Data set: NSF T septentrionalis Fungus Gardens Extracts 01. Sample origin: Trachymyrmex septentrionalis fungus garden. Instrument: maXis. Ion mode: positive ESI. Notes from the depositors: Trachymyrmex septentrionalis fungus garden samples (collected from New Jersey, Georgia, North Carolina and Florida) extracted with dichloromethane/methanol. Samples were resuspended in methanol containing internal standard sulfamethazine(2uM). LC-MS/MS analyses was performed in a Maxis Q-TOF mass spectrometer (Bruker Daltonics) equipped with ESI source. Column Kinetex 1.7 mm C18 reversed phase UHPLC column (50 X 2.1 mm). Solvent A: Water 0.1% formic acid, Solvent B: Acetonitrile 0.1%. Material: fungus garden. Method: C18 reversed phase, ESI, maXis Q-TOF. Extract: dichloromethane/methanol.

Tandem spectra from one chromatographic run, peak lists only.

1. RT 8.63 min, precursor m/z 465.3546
465.3578 (100), 405.3311 (45), 306.2060 (41), 463.3094 (26), 232.1303 (20), 250.1356 (17), 271.1487 (16), 264.1910 (13), 462.5070 (12), 191.1032 (12), 427.3552 (12), 295.2374 (11), 288.1924 (11), 337.2432 (11)

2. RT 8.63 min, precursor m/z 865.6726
451.3382 (100), 437.3218 (74), 452.3424 (32), 438.3230 (17), 465.3592 (14), 804.5496 (12), 466.3611 (10), 435.3058 (9), 313.2710 (8), 184.0694 (8), 805.5637 (7), 746.4874 (7), 863.5339 (6), 621.4971 (6)

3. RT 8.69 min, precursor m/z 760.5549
575.5037 (100), 184.0720 (98), 576.5051 (58), 308.2562 (53), 272.2560 (43), 292.2619 (34), 291.2462 (31), 257.2226 (28), 436.3391 (26), 597.4851 (26), 273.2219 (25), 275.2354 (24), 598.4846 (24), 290.2480 (23)

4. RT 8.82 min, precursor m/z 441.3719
441.3664 (100), 191.1810 (75), 217.1969 (40), 340.2780 (35), 215.1778 (29), 243.2107 (23), 203.1871 (21), 189.1605 (20), 256.0958 (20), 191.1460 (20), 331.2543 (20), 365.3181 (18), 383.3234 (18), 163.1930 (17)

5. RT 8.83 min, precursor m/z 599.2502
481.2227 (100), 599.2473 (91), 567.2255 (88), 482.2237 (50), 525.2120 (49), 539.2224 (45), 540.2277 (43), 493.1855 (37), 512.2458 (33), 513.2433 (31), 508.2201 (25), 272.1343 (20), 568.2380 (19), 526.2253 (18)

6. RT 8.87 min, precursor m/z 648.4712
590.4057 (100), 591.4014 (79), 646.4656 (77), 569.4250 (76), 646.4290 (76), 568.4220 (59), 293.2053 (50), 575.4136 (46), 538.3016 (44), 411.2831 (44), 547.3838 (37), 357.1712 (37), 551.5109 (36), 456.3022 (35)

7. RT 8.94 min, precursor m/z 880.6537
451.3245 (100), 451.3747 (54), 452.3245 (35), 452.3771 (25), 469.3257 (9), 453.3264 (9), 453.3820 (7), 378.3216 (6), 377.3160 (5), 470.3287 (3), 449.3276 (3), 262.2493 (2), 419.3533 (2), 451.5094 (2)

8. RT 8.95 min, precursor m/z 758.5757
184.0733 (100), 575.4988 (79), 286.2755 (37), 576.4987 (19), 292.2647 (12), 274.2523 (10), 275.2424 (10), 756.5233 (9), 239.2340 (9), 243.2096 (9), 366.3001 (9), 755.5655 (8), 319.1453 (8), 233.2271 (8)

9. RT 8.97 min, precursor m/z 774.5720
184.0722 (100), 257.2247 (38), 286.2738 (38), 290.2461 (26), 561.5211 (23), 278.2430 (22), 350.3035 (20), 772.5109 (20), 245.2262 (20), 275.2412 (19), 293.2672 (19), 273.2116 (19), 465.3738 (18), 450.3589 (18)

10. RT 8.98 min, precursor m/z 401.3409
401.3375 (100), 383.3300 (59), 365.3234 (22), 384.3339 (17), 247.2414 (9), 248.2451 (9), 175.1146 (8), 215.1408 (8), 341.2823 (8), 247.1688 (7), 270.2292 (6), 253.1960 (6), 203.1447 (6), 271.2072 (6)

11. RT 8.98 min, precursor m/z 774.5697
184.0740 (100), 290.2482 (46), 441.3749 (45), 576.4923 (42), 308.2590 (40), 275.2043 (38), 273.2213 (33), 613.4515 (32), 185.0723 (31), 693.9871 (27), 274.2524 (25), 607.2870 (23), 275.2402 (21), 614.4551 (21)

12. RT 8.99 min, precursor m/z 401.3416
401.3439 (100), 383.3340 (50), 365.3192 (38), 384.3376 (27), 366.3209 (25), 231.1730 (24), 175.1116 (23), 304.2717 (19), 286.2693 (16), 205.1974 (16), 229.1606 (15), 215.1437 (15), 207.1378 (12), 289.2195 (12)

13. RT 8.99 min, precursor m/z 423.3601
395.3279 (100), 187.1462 (79), 423.3578 (79), 229.1943 (54), 205.1933 (45), 191.1781 (41), 396.3332 (36), 283.2431 (35), 403.3520 (32), 307.0721 (32), 405.3525 (31), 217.1977 (31), 273.2185 (29), 217.1576 (28)

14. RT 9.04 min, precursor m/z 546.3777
546.3763 (100), 434.2459 (26), 183.0629 (10), 437.2124 (8), 435.2513 (7), 489.3199 (6), 544.3594 (6), 432.2267 (4), 255.0857 (4), 490.3125 (4), 376.1968 (4), 209.0763 (3), 193.0508 (3), 191.0641 (3)

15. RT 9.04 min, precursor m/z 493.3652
493.3647 (100), 463.3543 (11), 464.3587 (5), 477.3370 (4), 444.4108 (3), 461.3444 (3), 464.3166 (3), 265.1421 (3), 192.0956 (2), 491.4113 (2), 171.0775 (2), 315.1194 (2), 451.3377 (2), 355.0922 (2)

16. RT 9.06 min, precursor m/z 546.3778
546.3773 (100), 434.2487 (27), 544.3540 (18), 201.0732 (11), 378.1867 (9), 435.2568 (9), 227.0886 (9), 183.0636 (8), 432.2305 (7), 489.3236 (6), 437.2193 (6), 488.3099 (6), 478.1165 (5), 377.1977 (5)

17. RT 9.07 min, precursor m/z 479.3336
479.3369 (100), 419.3171 (58), 375.3158 (30), 221.0789 (23), 201.0914 (20), 262.2600 (16), 179.0337 (15), 427.3642 (14), 247.1669 (12), 207.1878 (12), 245.2010 (12), 476.2954 (11), 392.3088 (11), 463.3818 (10)

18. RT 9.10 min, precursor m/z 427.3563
427.3511 (100), 409.3532 (48), 187.1451 (27), 271.2440 (25), 315.2669 (23), 287.1960 (21), 277.2961 (18), 203.1922 (18), 180.1506 (17), 229.1982 (16), 216.1898 (16), 283.2421 (16), 215.1889 (15), 355.3085 (15)

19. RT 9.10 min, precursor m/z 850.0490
808.0001 (100), 809.0031 (38), 847.5300 (19), 846.5405 (15), 575.5040 (11), 848.5359 (7), 184.0758 (6), 847.6353 (6), 502.3425 (5), 576.5333 (5), 787.5188 (5), 650.5695 (5), 786.4974 (4), 633.3958 (4)

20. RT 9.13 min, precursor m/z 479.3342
479.3407 (100), 419.3151 (33), 420.3205 (17), 208.1893 (13), 191.1081 (12), 215.1116 (12), 228.9987 (12), 477.4203 (11), 219.0747 (11), 193.0410 (10), 323.2715 (10), 477.3170 (10), 218.1229 (10), 179.0349 (10)

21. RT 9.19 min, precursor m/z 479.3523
479.3478 (100), 477.3190 (18), 365.1951 (11), 309.1504 (7), 187.1566 (7), 447.3340 (7), 186.0892 (7), 217.0683 (7), 446.1801 (7), 213.1816 (6), 383.3832 (6), 428.3600 (6), 353.2532 (5), 461.3385 (5)

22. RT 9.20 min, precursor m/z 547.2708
547.2717 (100), 519.2764 (4), 520.2809 (3), 474.2404 (2), 473.2295 (2), 236.0549 (1), 445.2388 (1), 446.2467 (1), 545.3925 (1), 202.9994 (1), 460.2695 (1), 281.0697 (1), 340.3170 (1), 211.0105 (1)

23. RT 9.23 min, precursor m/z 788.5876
300.2885 (100), 184.0715 (77), 290.2478 (52), 274.2508 (41), 273.2234 (32), 257.2258 (30), 308.2553 (29), 590.5101 (26), 275.2380 (25), 291.2506 (24), 451.3370 (22), 464.3794 (20), 608.5166 (17), 261.2203 (17)

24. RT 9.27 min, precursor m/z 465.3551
465.3515 (100), 228.1220 (18), 182.1175 (14), 463.3433 (14), 187.1548 (13), 215.1835 (10), 393.3110 (9), 207.1427 (8), 351.3321 (8), 210.1269 (8), 229.1936 (8), 299.0554 (7), 255.2280 (7), 323.2737 (7)

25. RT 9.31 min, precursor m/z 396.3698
213.1648 (100), 199.1470 (82), 255.2103 (80), 227.1795 (68), 241.1931 (61), 187.1465 (61), 301.2891 (51), 214.1668 (51), 201.1602 (48), 185.1306 (44), 215.1789 (42), 261.2557 (32), 329.3214 (31), 289.2885 (31)

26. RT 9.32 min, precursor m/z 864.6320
474.3548 (100), 475.3587 (34), 472.3389 (15), 479.3685 (9), 476.3672 (5), 493.3474 (5), 413.2660 (4), 184.0695 (4), 387.2879 (3), 477.3182 (3), 199.1457 (3), 494.3476 (2), 803.5020 (2), 362.2282 (2)

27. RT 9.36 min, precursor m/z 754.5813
275.2372 (100), 184.0730 (87), 751.4552 (85), 245.2216 (54), 752.4587 (42), 292.2638 (37), 711.9458 (34), 233.2340 (33), 313.2709 (32), 520.4204 (30), 411.3580 (27), 751.5338 (27), 473.1078 (26), 575.5214 (26)

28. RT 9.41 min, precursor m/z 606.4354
276.1597 (100), 322.1650 (60), 434.2873 (58), 336.1792 (57), 258.1483 (50), 606.4357 (44), 235.1328 (29), 217.1197 (24), 364.1768 (20), 277.1623 (20), 494.3063 (12), 259.1493 (11), 218.1226 (11), 337.1828 (10)

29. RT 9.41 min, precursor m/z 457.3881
291.1142 (100), 235.0526 (75), 347.1760 (67), 329.3176 (19), 330.3243 (7), 236.0544 (7), 292.1194 (7), 189.1619 (5), 373.2731 (5), 348.1791 (5), 179.1438 (5), 189.1770 (4), 403.2386 (4), 176.1508 (3)

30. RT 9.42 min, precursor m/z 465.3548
465.3528 (100), 423.3223 (65), 405.3359 (30), 406.3498 (23), 240.1276 (21), 191.1074 (20), 424.3269 (19), 286.8836 (16), 203.1785 (15), 225.0453 (14), 463.4592 (12), 228.1876 (12), 448.4160 (12), 403.3488 (12)

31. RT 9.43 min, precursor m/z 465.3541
423.3239 (100), 465.3562 (72), 405.3295 (62), 424.3214 (26), 180.1050 (15), 407.3344 (14), 425.3172 (13), 227.1427 (11), 335.3315 (11), 238.1013 (10), 219.1936 (10), 175.1474 (10), 406.3738 (9), 223.0614 (9)

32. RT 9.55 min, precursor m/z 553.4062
553.4059 (100), 241.1442 (10), 313.2751 (10), 551.6284 (6), 550.6387 (5), 295.2776 (4), 261.2519 (4), 527.2546 (4), 217.1638 (3), 209.1259 (3), 282.2717 (3), 451.3311 (3), 411.9467 (3), 365.2411 (3)

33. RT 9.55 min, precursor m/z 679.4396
679.4365 (100), 239.0922 (52), 677.4252 (35), 677.4739 (16), 211.0951 (14), 619.4141 (13), 257.1032 (13), 567.3129 (10), 221.0782 (9), 240.0969 (9), 507.2887 (8), 223.0955 (8), 237.0758 (8), 193.0867 (7)

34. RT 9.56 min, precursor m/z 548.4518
467.3718 (100), 468.3768 (33), 239.2359 (13), 469.3719 (9), 545.4036 (6), 313.2767 (5), 546.5062 (4), 229.1363 (4), 488.3470 (3), 222.1042 (3), 282.3026 (3), 413.3318 (3), 230.1451 (3), 240.2405 (3)

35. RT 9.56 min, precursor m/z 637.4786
465.3287 (100), 269.1471 (66), 223.1453 (57), 335.1976 (51), 635.4495 (45), 381.2899 (40), 382.2848 (38), 637.4717 (32), 353.2081 (32), 634.4283 (28), 577.4550 (27), 392.2690 (26), 279.1476 (24), 336.2038 (23)

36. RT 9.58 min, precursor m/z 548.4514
467.3746 (100), 468.3829 (14), 225.0933 (14), 201.1702 (10), 469.3707 (10), 455.3872 (10), 256.9693 (9), 229.1412 (9), 377.1476 (9), 282.2773 (8), 518.3986 (8), 546.9352 (8), 525.9070 (7), 185.1343 (7)

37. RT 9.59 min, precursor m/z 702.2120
355.0693 (100), 359.0284 (54), 356.0690 (48), 299.0605 (47), 285.0098 (30), 223.0635 (30), 357.0721 (21), 225.0408 (20), 281.0514 (20), 563.5071 (17), 341.0170 (17), 429.0901 (17), 373.0798 (14), 266.9959 (14)

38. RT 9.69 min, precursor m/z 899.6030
899.6024 (100), 219.1723 (21), 406.1894 (4), 220.1758 (4), 681.4318 (3), 623.2459 (3), 605.2504 (3), 379.1961 (2), 283.9967 (2), 624.2673 (2), 483.3483 (2), 682.4414 (2), 897.6114 (2), 360.1821 (1)

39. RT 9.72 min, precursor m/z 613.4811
423.3548 (100), 613.4863 (83), 259.2038 (64), 595.4749 (41), 337.2752 (30), 285.2209 (30), 409.2920 (30), 333.2465 (29), 391.2244 (29), 223.0557 (26), 368.2031 (25), 480.3448 (23), 596.4716 (22), 378.3159 (19)

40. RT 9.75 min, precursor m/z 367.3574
284.2939 (100), 285.3003 (22), 286.2997 (10), 199.9628 (7), 217.1373 (6), 223.2067 (6), 218.0390 (5), 200.9641 (5), 275.0656 (5), 257.2652 (5), 256.2647 (5), 284.3446 (4), 241.2077 (4), 233.2241 (3)

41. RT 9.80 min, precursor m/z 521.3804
521.3803 (100), 461.3594 (24), 519.4789 (22), 462.3568 (20), 519.4332 (19), 473.3058 (19), 493.4188 (17), 469.4689 (17), 203.1487 (14), 327.2444 (14), 285.2894 (14), 491.5015 (13), 242.1335 (13), 504.2983 (13)

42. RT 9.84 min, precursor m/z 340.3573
256.2661 (100), 340.3544 (61), 285.2973 (20), 243.2514 (14), 242.2434 (13), 233.8644 (11), 224.2042 (10), 302.9636 (9)

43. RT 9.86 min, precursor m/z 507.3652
447.3452 (100), 507.3658 (82), 448.3544 (20), 252.2690 (10), 449.3410 (6), 455.3437 (5), 253.2690 (5), 505.4256 (4), 194.0950 (4), 294.0392 (4), 208.2046 (3), 505.3243 (3), 204.0358 (3), 387.3461 (3)

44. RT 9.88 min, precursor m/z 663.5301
261.2206 (100), 633.4530 (30), 262.2293 (27), 289.2824 (20), 273.1945 (18), 243.2137 (17), 661.4584 (16), 345.1771 (16), 260.1311 (16), 552.3504 (15), 337.2707 (14), 660.6525 (13), 317.1848 (13), 244.2148 (12)

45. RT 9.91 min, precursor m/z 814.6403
634.5765 (100), 635.5775 (54), 184.0708 (31), 362.1561 (22), 652.5837 (21), 397.3491 (19), 278.2408 (19), 653.5916 (17), 279.2444 (15), 415.3590 (14), 812.5930 (14), 261.2257 (12), 505.3369 (11), 367.2589 (10)

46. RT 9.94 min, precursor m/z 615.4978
615.5048 (100), 597.4888 (22), 277.1425 (17), 177.0904 (16), 221.0830 (16), 193.0871 (13), 507.2961 (13), 566.4843 (12), 523.4410 (11), 613.4651 (11), 599.5044 (11), 541.4623 (10), 315.2623 (10), 239.0883 (10)

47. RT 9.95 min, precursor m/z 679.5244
391.2579 (100), 279.1354 (35), 392.2626 (34), 521.3951 (23), 483.3434 (20), 595.4679 (20), 465.3330 (18), 353.2066 (16), 307.1975 (12), 437.3357 (12), 233.1256 (10), 335.1949 (10), 677.4962 (9), 567.4006 (9)

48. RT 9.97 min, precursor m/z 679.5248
391.2569 (100), 521.3958 (53), 679.5283 (32), 279.1330 (29), 392.2608 (26), 437.3345 (23), 677.3790 (22), 409.2676 (21), 595.4669 (19), 522.3940 (17), 567.4022 (15), 677.4902 (12), 335.1974 (11), 410.2716 (11)

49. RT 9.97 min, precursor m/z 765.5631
765.5619 (100), 705.5426 (67), 593.4203 (25), 379.2211 (25), 706.5350 (23), 491.3509 (21), 594.4078 (18), 184.0753 (17), 260.1482 (17), 423.3576 (17), 277.1475 (16), 477.2954 (15), 650.5037 (15), 594.4472 (14)

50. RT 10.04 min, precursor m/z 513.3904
235.0949 (100), 481.3625 (15), 513.3886 (12), 209.1493 (8), 236.0962 (6), 237.1456 (5), 194.1273 (5), 193.1278 (5), 245.1141 (4), 197.0845 (4), 184.0714 (4), 329.3167 (3), 184.1251 (3), 347.1771 (3)

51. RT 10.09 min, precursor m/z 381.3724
307.2966 (100), 191.1759 (73), 261.2612 (53), 312.3298 (45), 219.2096 (45), 323.1543 (43), 245.2354 (42), 189.1627 (36), 332.3644 (36), 247.2389 (34), 313.2949 (34), 193.0687 (34), 331.3356 (31), 253.2486 (31)

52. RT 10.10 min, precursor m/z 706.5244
706.5239 (100), 594.4008 (62), 482.2737 (30), 595.4053 (21), 483.2823 (10), 550.4080 (9), 306.1379 (9), 352.1400 (7), 284.2826 (6), 564.5071 (5), 464.2609 (5), 563.5048 (5), 703.5151 (5), 548.3934 (5)

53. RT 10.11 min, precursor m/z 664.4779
664.4780 (100), 552.3505 (55), 662.4941 (27), 553.3605 (21), 492.3336 (15), 278.1375 (13), 380.2066 (11), 508.3611 (8), 436.2685 (6), 548.3972 (6), 334.2104 (6), 390.2617 (6), 604.4641 (6), 216.1387 (6)

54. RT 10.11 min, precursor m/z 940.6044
940.6010 (100), 434.1768 (13), 683.3558 (12), 938.5750 (7), 640.2422 (7), 313.2835 (7), 391.1785 (6), 659.2672 (6), 658.2417 (6), 684.3619 (6), 937.6254 (6), 936.5881 (5), 374.1725 (5), 338.2812 (5)

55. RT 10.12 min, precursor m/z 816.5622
816.5594 (100), 814.5446 (28), 283.1167 (18), 281.1012 (8), 362.1547 (8), 756.5313 (8), 815.0311 (7), 325.1290 (6), 265.1024 (6), 237.1122 (6), 323.1166 (5), 644.4221 (5), 759.5205 (4), 344.1523 (4)

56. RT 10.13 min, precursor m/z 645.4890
177.0885 (100), 337.2347 (58), 309.2042 (46), 193.1177 (38), 265.1786 (35), 378.2250 (31), 469.3499 (19), 406.2237 (19), 178.0909 (18), 559.3859 (18), 364.3573 (16), 335.2541 (16), 286.1445 (14), 190.1213 (13)

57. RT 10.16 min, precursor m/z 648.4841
286.1433 (100), 378.2282 (63), 304.1543 (51), 406.2255 (37), 217.1049 (29), 245.1167 (28), 190.1227 (23), 177.0877 (22), 332.2286 (21), 379.2285 (21), 322.1645 (20), 265.1762 (19), 648.4858 (18), 350.1579 (18)

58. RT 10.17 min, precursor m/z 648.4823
286.1422 (100), 378.2276 (94), 245.1157 (33), 406.2216 (31), 379.2318 (30), 519.3641 (28), 217.1059 (28), 304.1533 (26), 190.1244 (25), 287.1452 (25), 350.1617 (23), 332.2198 (22), 490.3557 (18), 407.2260 (17)

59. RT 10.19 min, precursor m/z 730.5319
730.5226 (100), 589.5184 (30), 590.5198 (15), 728.5020 (13), 239.0907 (10), 618.4120 (10), 281.1080 (8), 195.1037 (7), 631.4450 (7), 237.0808 (6), 630.4443 (4), 448.2262 (4), 727.5070 (4), 629.4273 (4)

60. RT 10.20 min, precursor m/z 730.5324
730.5238 (100), 589.5204 (19), 239.0917 (18), 728.5051 (17), 257.0991 (9), 618.3954 (9), 195.1012 (8), 281.1023 (7), 237.0787 (7), 590.5201 (6), 629.4474 (5), 240.0914 (5), 193.0871 (4), 369.2252 (4)

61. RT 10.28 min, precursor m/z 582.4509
532.4156 (100), 370.3484 (54), 533.4167 (49), 254.1202 (25), 266.1157 (16), 371.3503 (15), 356.3320 (11), 280.1316 (9), 272.1263 (9), 253.1092 (7), 580.4708 (7), 229.1225 (7), 550.4229 (7), 505.4280 (6)

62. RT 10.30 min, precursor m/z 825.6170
334.1641 (100), 352.1745 (92), 306.1691 (33), 288.1576 (21), 353.1787 (20), 332.1463 (20), 350.1590 (19), 335.1678 (18), 316.1552 (10), 486.3539 (10), 270.1500 (10), 295.1152 (9), 823.5628 (8), 477.3192 (8)

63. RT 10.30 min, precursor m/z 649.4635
649.4652 (100), 647.4528 (26), 537.3382 (19), 213.0745 (15), 589.4378 (8), 538.3397 (8), 590.4421 (4), 535.3248 (4), 304.1553 (4), 350.1624 (3), 287.1459 (3), 258.1482 (3), 286.1447 (2), 425.2171 (2)

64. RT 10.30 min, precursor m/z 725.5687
294.1317 (100), 706.6309 (37), 248.1291 (22), 290.1432 (16), 308.1453 (14), 206.1881 (14), 707.6430 (13), 312.1519 (12), 309.1511 (12), 391.2836 (10), 554.4741 (10), 723.4935 (9), 250.1498 (9), 220.1316 (9)

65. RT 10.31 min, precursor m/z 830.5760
830.5746 (100), 770.5568 (11), 771.5540 (8), 828.5555 (8), 334.1613 (7), 352.1766 (5), 297.1328 (5), 295.1172 (4), 650.5753 (3), 335.1634 (2), 353.1746 (2), 768.5388 (2), 332.1494 (2), 306.1698 (2)

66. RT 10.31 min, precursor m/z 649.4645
649.4630 (100), 647.4479 (21), 537.3445 (16), 213.0764 (9), 589.4426 (5), 535.3278 (5), 214.0799 (4), 538.3499 (4), 425.2179 (3), 477.3212 (3), 195.0690 (2), 590.4435 (2), 286.1414 (2), 536.3315 (2)

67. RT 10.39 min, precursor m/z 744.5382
744.5379 (100), 742.5203 (14), 308.1493 (13), 684.5195 (11), 685.5188 (8), 632.4088 (6), 572.3926 (5), 600.5059 (5), 253.1066 (5), 309.1512 (4), 601.5121 (2), 290.1417 (2), 262.1437 (2), 305.1736 (2)

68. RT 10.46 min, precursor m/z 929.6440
929.6415 (100), 869.6281 (35), 870.6235 (22), 847.6391 (12), 927.6182 (8), 563.3629 (6), 871.6044 (6), 536.3168 (5), 927.6830 (5), 389.1463 (4), 503.3104 (4), 546.3632 (4), 241.2063 (4), 707.5400 (4)

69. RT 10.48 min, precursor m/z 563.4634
563.4590 (100), 307.2242 (25), 310.3101 (24), 299.3019 (21), 560.4843 (21), 282.2798 (19), 207.1122 (18), 561.4452 (17), 389.2604 (16), 210.1524 (15), 211.0839 (14), 268.0639 (13), 451.3045 (12), 422.1745 (12)

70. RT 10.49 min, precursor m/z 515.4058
515.4062 (100), 483.3802 (95), 484.3811 (28), 485.3865 (4), 486.4111 (1), 494.4884 (1), 501.3886 (1)

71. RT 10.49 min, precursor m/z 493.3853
381.2612 (100), 493.3873 (63), 382.2620 (20), 269.1362 (14), 270.1375 (4), 491.2953 (3), 369.3201 (3), 463.6942 (3), 223.1307 (3), 410.7962 (2), 490.9867 (2), 405.3650 (2), 491.3272 (1), 491.4708 (1)

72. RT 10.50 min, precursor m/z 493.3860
381.2567 (100), 493.3830 (56), 269.1341 (27), 382.2608 (21), 383.2598 (10), 304.1194 (9), 191.1444 (7), 335.7977 (7), 454.3859 (7), 295.0687 (7), 473.4633 (6), 474.4430 (6), 254.1636 (5), 388.3438 (5)

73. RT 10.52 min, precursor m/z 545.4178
191.1068 (100), 223.1249 (19), 192.1113 (16), 187.1498 (14), 193.1543 (13), 360.2032 (13), 377.3735 (11), 267.1174 (10), 474.4016 (10), 277.1389 (10), 201.1240 (9), 213.1256 (8), 272.1504 (7), 497.3603 (7)

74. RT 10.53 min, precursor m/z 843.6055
843.6039 (100), 783.5829 (35), 784.5867 (25), 339.1085 (21), 785.5812 (14), 761.6013 (13), 762.6246 (13), 661.5942 (9), 275.0893 (8), 839.8225 (8), 311.1046 (7), 520.4177 (7), 467.3570 (6), 349.1908 (6)

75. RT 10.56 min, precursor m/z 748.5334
748.5278 (100), 688.5092 (55), 689.5159 (25), 666.5280 (18), 551.5094 (13), 746.5537 (11), 320.1504 (10), 195.0036 (10), 302.1369 (9), 358.2175 (9), 745.5187 (9), 577.3831 (9), 637.4013 (9), 406.2946 (8)

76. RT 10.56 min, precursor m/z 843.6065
843.6026 (100), 783.5772 (41), 784.5888 (24), 761.6031 (19), 217.1056 (18), 762.6121 (15), 671.4608 (9), 395.1635 (8), 763.6106 (8), 353.1775 (7), 731.4841 (7), 306.1554 (6), 660.5927 (6), 337.0975 (6)

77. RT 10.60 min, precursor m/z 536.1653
299.0607 (100), 281.0474 (20), 300.0629 (15), 301.0748 (14), 282.2796 (13), 326.9696 (13), 415.0402 (11), 344.9703 (10), 225.0422 (10), 359.0259 (9), 345.9830 (9), 283.0564 (9), 416.0367 (8), 282.0461 (7)

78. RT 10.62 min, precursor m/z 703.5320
265.1754 (100), 337.2337 (89), 177.0884 (75), 193.1197 (30), 338.2386 (23), 425.3249 (18), 594.3920 (12), 409.2950 (12), 266.1777 (11), 497.3766 (10), 438.2895 (10), 603.5374 (8), 392.2922 (8), 178.0902 (8)

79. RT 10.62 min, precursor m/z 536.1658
299.0590 (100), 281.0503 (46), 282.2805 (37), 300.0630 (27), 344.9752 (20), 283.0519 (19), 346.9742 (17), 415.0442 (14), 283.2901 (13), 359.0206 (11), 301.0525 (11), 326.9626 (10), 285.0133 (10), 240.1085 (10)

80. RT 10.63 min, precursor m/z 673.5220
177.0883 (100), 337.2337 (92), 193.1204 (52), 265.1767 (40), 338.2359 (19), 575.5046 (17), 497.3823 (13), 425.3257 (11), 498.3840 (11), 178.0879 (9), 266.1777 (8), 194.1242 (8), 282.2799 (7), 355.2467 (7)

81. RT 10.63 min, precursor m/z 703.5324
177.0862 (100), 265.1779 (57), 337.2376 (34), 193.1196 (24), 338.2393 (22), 594.3932 (19), 561.4962 (15), 562.4854 (14), 550.4131 (13), 355.0680 (13), 265.2535 (12), 426.3345 (12), 497.4106 (11), 701.5629 (11)

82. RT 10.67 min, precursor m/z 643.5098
177.0878 (100), 337.2347 (96), 193.1187 (87), 497.3808 (44), 365.1945 (34), 338.2380 (19), 265.1754 (13), 178.0929 (10), 209.1532 (9), 498.3829 (9), 194.1211 (7), 353.2644 (6), 641.5096 (6), 354.2693 (6)

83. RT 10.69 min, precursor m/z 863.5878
863.5835 (100), 311.1123 (23), 861.5949 (21), 803.5733 (16), 801.5386 (9), 802.5419 (8), 859.6098 (8), 294.1043 (8), 205.0858 (7), 551.5017 (6), 860.6451 (6), 506.3950 (6), 691.4628 (5), 329.2099 (5)

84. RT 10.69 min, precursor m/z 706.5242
706.5263 (100), 594.4000 (30), 550.4149 (15), 390.1965 (14), 482.2696 (13), 691.5002 (12), 579.3574 (12), 418.2633 (10), 437.3434 (10), 595.4023 (9), 703.5780 (9), 703.6161 (9), 261.2139 (8), 703.5349 (8)

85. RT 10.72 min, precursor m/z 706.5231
706.5214 (100), 594.3956 (36), 691.4786 (16), 550.4081 (13), 595.4011 (10), 474.3131 (9), 437.3495 (8), 482.2755 (7), 604.4499 (7), 400.2654 (7), 530.3746 (6), 408.2025 (6), 362.1961 (6), 637.4775 (6)

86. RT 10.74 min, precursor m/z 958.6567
958.6607 (100), 407.1890 (13), 564.2234 (12), 406.1856 (12), 563.2284 (8), 620.2880 (8), 956.6360 (8), 676.3611 (6), 388.1744 (6), 360.1794 (6), 621.3038 (5), 786.5112 (5), 731.4232 (4), 462.2391 (4)

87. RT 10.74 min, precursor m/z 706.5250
706.5239 (100), 594.4007 (40), 595.4007 (15), 474.3258 (14), 530.3769 (11), 437.2644 (7), 691.4774 (7), 548.3873 (6), 418.2579 (6), 437.3388 (5), 229.1551 (5), 390.1948 (5), 550.4033 (5), 579.3554 (5)

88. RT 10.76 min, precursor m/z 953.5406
563.2278 (100), 619.2946 (66), 731.4189 (63), 675.3546 (59), 564.2278 (44), 620.2952 (38), 732.4155 (30), 676.3506 (19), 621.2924 (13), 711.2727 (12), 767.3580 (11), 415.1693 (10), 462.2361 (10), 406.1811 (9)

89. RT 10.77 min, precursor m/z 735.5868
391.2581 (100), 651.5250 (38), 735.5820 (37), 409.2677 (35), 392.2598 (30), 522.3989 (22), 393.2704 (20), 297.1317 (20), 623.4615 (18), 652.5388 (15), 521.3821 (15), 570.3016 (14), 262.1903 (13), 279.1528 (12)

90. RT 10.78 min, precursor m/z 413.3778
413.3810 (100), 185.1384 (28), 273.2209 (26), 241.1948 (18), 274.2226 (16), 217.1895 (16), 222.2353 (16), 227.1728 (16), 256.2095 (15), 247.2371 (15), 221.2254 (14), 289.2683 (14), 187.1427 (13), 199.1502 (13)

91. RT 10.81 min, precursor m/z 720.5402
720.5375 (100), 608.4111 (52), 609.4218 (21), 564.4240 (20), 565.4329 (14), 452.3208 (10), 548.3962 (8), 496.2858 (7), 278.1319 (7), 717.5500 (6), 392.2839 (6), 237.0899 (6), 705.4966 (5), 306.2139 (5)
